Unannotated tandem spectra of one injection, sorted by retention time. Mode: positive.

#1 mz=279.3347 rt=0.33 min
149.138   999
201.152   136
205.114   461
219.124   754
223.177   57

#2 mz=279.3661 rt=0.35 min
149.122   999
167.148   46
201.122   59
205.143   385
219.158   489

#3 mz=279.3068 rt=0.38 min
149.120   999
201.121   68
204.222   40
205.167   291
219.105   470

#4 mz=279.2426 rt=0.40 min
149.129   999
201.125   68
205.137   459
219.149   642
243.129   40
261.312   40

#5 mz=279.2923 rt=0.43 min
149.104   999
191.186   44
201.107   208
205.142   421
219.116   861
256.023   45

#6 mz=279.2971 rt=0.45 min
149.112   999
163.117   64
167.143   51
201.087   80
205.148   659
215.117   59
216.242   75
219.163   655
223.104   104

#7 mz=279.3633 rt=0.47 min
149.147   999
191.157   86
201.115   120
205.111   535
219.149   699
223.148   58

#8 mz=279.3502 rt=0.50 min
149.135   999
201.130   46
205.107   270
219.112   591

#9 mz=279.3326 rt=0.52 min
149.136   999
167.173   55
201.117   64
205.145   585
215.241   43
219.135   708
223.183   93
261.107   43

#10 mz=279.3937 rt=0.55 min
149.118   999
201.089   46
205.121   507
219.124   708
223.123   56

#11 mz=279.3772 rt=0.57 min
149.106   999
201.103   42
205.132   371
219.170   733

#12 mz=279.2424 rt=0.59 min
149.120   999
201.147   86
205.118   399
219.130   575
223.126   63
243.237   56

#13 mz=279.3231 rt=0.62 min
149.140   999
167.058   64
201.128   179
205.137   338
219.151   411
223.200   61

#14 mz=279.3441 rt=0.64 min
149.134   999
201.172   182
204.776   40
205.150   370
219.089   436

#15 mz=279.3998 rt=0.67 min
149.103   999
167.148   41
199.211   49
201.132   235
205.144   565
219.119   593

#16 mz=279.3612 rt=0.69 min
149.119   999
201.092   54
204.793   51
205.141   511
219.112   598

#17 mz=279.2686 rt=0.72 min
149.147   999
191.201   58
205.158   431
219.127   637

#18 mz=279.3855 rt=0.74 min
149.115   999
201.016   59
205.137   271
219.125   889
223.204   108
261.273   43

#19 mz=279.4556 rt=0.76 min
149.165   999
205.127   572
215.198   76
219.117   853
223.038   44
237.210   40
261.203   48
270.148   55

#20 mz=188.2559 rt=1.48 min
146.198   999
159.242   631

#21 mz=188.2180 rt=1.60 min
140.305   214
146.153   999
170.148   281

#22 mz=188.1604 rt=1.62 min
146.143   999

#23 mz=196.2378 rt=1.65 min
138.085   132
153.086   194
154.149   999

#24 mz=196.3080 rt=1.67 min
137.166   999
153.128   70
154.153   842

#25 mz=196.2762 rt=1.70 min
120.148   135
137.193   763
137.414   128
154.167   999
179.162   138

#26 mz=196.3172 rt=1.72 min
137.217   716
154.117   999
155.116   75

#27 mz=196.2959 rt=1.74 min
139.148   374
152.992   748
178.210   179
179.170   999

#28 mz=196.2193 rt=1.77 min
89.248   360
91.304   111
137.193   999
152.148   77
153.299   109
154.237   957
179.208   47

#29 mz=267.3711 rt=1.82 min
158.146   47
162.151   49
190.134   971
207.117   58
208.142   102
249.154   999

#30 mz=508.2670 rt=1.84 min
179.148   210
243.180   197
249.117   246
262.180   412
280.242   206
282.211   320
325.336   517
327.304   298
329.242   166
345.367   199
385.211   877
402.305   280
419.273   569
428.393   766
447.764   647
449.836   662
454.273   228
464.292   379
472.305   303
490.353   625
496.276   999
500.336   490

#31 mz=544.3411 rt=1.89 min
253.242   41
266.133   55
267.134   246
293.208   40
309.194   645
319.154   211
347.184   196
364.083   43
365.141   421
382.177   220
429.247   135
471.241   798
481.212   514
527.235   999

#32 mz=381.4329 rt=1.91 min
171.212   135
179.119   99
181.162   286
183.212   100
195.179   102
197.196   434
199.223   247
201.163   257
205.146   151
215.198   461
217.187   123
221.117   152
225.178   480
229.163   106
233.198   156
243.178   999
247.242   91
261.176   699
279.023   133
291.148   121
319.197   95
364.142   987

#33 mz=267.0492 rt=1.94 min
162.087   68
166.211   42
179.221   102
189.165   79
190.120   999
208.104   111
222.148   51
242.836   45
249.154   917

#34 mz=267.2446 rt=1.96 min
158.147   105
162.156   72
166.148   54
179.130   45
190.105   864
207.171   44
208.223   63
222.198   52
225.189   48
249.176   999

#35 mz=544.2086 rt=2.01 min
267.142   267
309.172   714
319.134   249
347.139   146
364.153   180
365.151   531
382.161   138
429.214   221
462.961   48
471.222   999
481.232   417
526.222   97
527.227   966
534.805   63

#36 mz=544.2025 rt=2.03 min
266.146   49
267.185   147
309.164   672
319.139   196
347.185   155
364.136   175
365.129   496
382.196   111
429.147   114
471.230   997
481.187   573
506.273   46
509.205   52
526.275   50
527.222   999

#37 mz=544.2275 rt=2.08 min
259.055   46
266.155   53
267.157   272
309.157   754
319.135   267
347.095   107
365.185   315
382.155   141
410.086   47
429.187   262
471.230   999
481.229   533
509.229   170
527.246   656

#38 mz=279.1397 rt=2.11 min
149.123   999
167.056   43
188.117   53
191.242   42
201.112   126
205.182   490
219.152   928
223.211   64
260.139   58
261.166   100

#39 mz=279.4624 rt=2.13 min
149.131   999
201.116   111
204.775   70
205.147   694
219.152   939
233.179   42

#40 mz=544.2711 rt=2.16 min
266.098   60
267.133   213
309.172   772
319.163   346
347.179   62
365.152   333
382.182   101
429.275   182
471.258   999
481.217   673
509.201   41
527.256   806

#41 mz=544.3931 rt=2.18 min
266.141   40
267.151   325
309.181   613
319.164   310
347.138   117
364.284   114
365.174   426
382.199   173
411.350   41
429.189   176
471.233   981
471.386   75
472.284   70
481.204   665
481.398   68
482.198   80
509.204   100
526.268   64
527.215   999
527.413   41

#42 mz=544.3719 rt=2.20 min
266.011   73
267.190   295
309.163   554
319.106   171
347.197   89
365.192   268
382.178   45
429.233   169
471.230   999
472.367   51
481.197   307
509.179   104
527.249   786

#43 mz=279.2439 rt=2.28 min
149.137   999
189.168   61
201.139   110
205.130   633
215.103   65
219.160   918
223.170   51
225.178   48

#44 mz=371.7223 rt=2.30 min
129.155   999
147.161   411
192.084   68
210.085   562
241.235   218
256.075   93
259.252   417
295.211   65
354.220   55

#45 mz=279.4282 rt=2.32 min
149.097   999
201.116   128
205.121   551
215.199   54
219.135   530

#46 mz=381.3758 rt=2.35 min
157.186   85
159.194   106
161.160   156
169.173   312
171.190   108
173.141   118
181.158   182
187.177   220
197.161   398
199.149   278
201.132   286
205.105   86
215.135   575
217.092   105
225.104   356
229.182   265
243.173   999
247.279   100
261.212   753
275.176   166
279.228   142
364.194   389

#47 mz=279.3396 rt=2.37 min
149.127   999
167.109   50
191.064   56
201.153   145
205.103   799
219.133   687
223.238   78
256.711   49
261.159   88

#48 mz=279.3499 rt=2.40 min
149.101   999
201.115   129
205.152   416
219.160   805
233.148   44
235.117   44
254.211   50

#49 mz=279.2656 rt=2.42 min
149.115   999
191.117   44
201.175   98
204.792   96
205.161   355
219.116   779
260.092   48

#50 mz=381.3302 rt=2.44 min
133.127   173
165.179   127
169.147   209
173.154   212
179.148   302
181.164   553
186.965   117
193.130   124
197.147   366
199.196   450
201.067   106
205.195   145
215.154   718
225.193   372
233.145   125
243.179   999
261.173   925
275.140   529
279.101   92
293.202   283
331.235   106
364.113   227

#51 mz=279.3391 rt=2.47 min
149.096   999
201.135   109
205.117   420
219.145   492

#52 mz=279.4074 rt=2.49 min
149.106   999
167.009   43
191.027   50
201.092   118
205.123   538
219.137   866
223.142   47
261.198   49

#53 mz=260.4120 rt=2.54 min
172.095   95
183.165   157
201.147   999
242.136   118

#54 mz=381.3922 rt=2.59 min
133.107   93
149.164   60
169.185   175
173.154   102
179.138   107
181.222   249
187.114   61
197.245   345
199.187   172
201.176   135
205.171   117
215.170   686
217.130   75
221.099   64
225.151   361
233.256   75
243.195   999
257.259   77
261.216   610
275.223   176
293.245   115
364.290   83

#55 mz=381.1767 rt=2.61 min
163.066   90
169.207   254
173.155   90
179.199   150
181.146   260
184.169   97
187.206   312
197.181   285
199.133   185
201.149   211
205.217   129
215.183   657
225.119   451
233.197   150
243.163   999
261.173   666
275.250   237
279.119   123
293.217   289
301.083   91
363.206   92
364.124   168

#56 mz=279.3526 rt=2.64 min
149.086   999
201.181   114
205.118   393
219.122   618
223.147   59
247.242   60

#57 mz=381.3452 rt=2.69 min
159.192   132
163.178   158
169.173   125
173.055   122
179.098   129
181.203   479
187.214   90
197.183   203
199.217   263
201.105   95
215.199   661
219.276   177
225.112   601
229.233   180
233.134   154
243.162   999
247.211   98
248.242   115
251.179   105
261.163   601
275.203   266
279.203   152

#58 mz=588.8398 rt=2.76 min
267.148   78
307.109   134
310.140   41
311.104   143
353.168   999
363.157   482
390.999   70
391.169   57
409.205   359
426.198   682
515.259   242
525.166   130
571.255   231

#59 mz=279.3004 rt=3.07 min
149.150   999
205.107   527
219.132   802
233.220   215
261.199   85

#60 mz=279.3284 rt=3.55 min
149.115   999
166.196   97
201.117   68
205.073   391
219.136   740

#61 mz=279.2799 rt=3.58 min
149.126   999
166.194   105
201.155   87
205.115   369
219.114   698
223.236   50

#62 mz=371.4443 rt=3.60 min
129.159   999
147.184   594
241.223   183
259.252   342
355.233   70

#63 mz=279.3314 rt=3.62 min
149.148   999
166.205   85
201.095   201
205.143   415
219.111   479

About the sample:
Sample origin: Chlosyne lacinia
Extract: methanol:water 7:3
Method: positive mode, ion trap
Material: pupae
Dataset: C.lacinia e T. diversifolia
Repository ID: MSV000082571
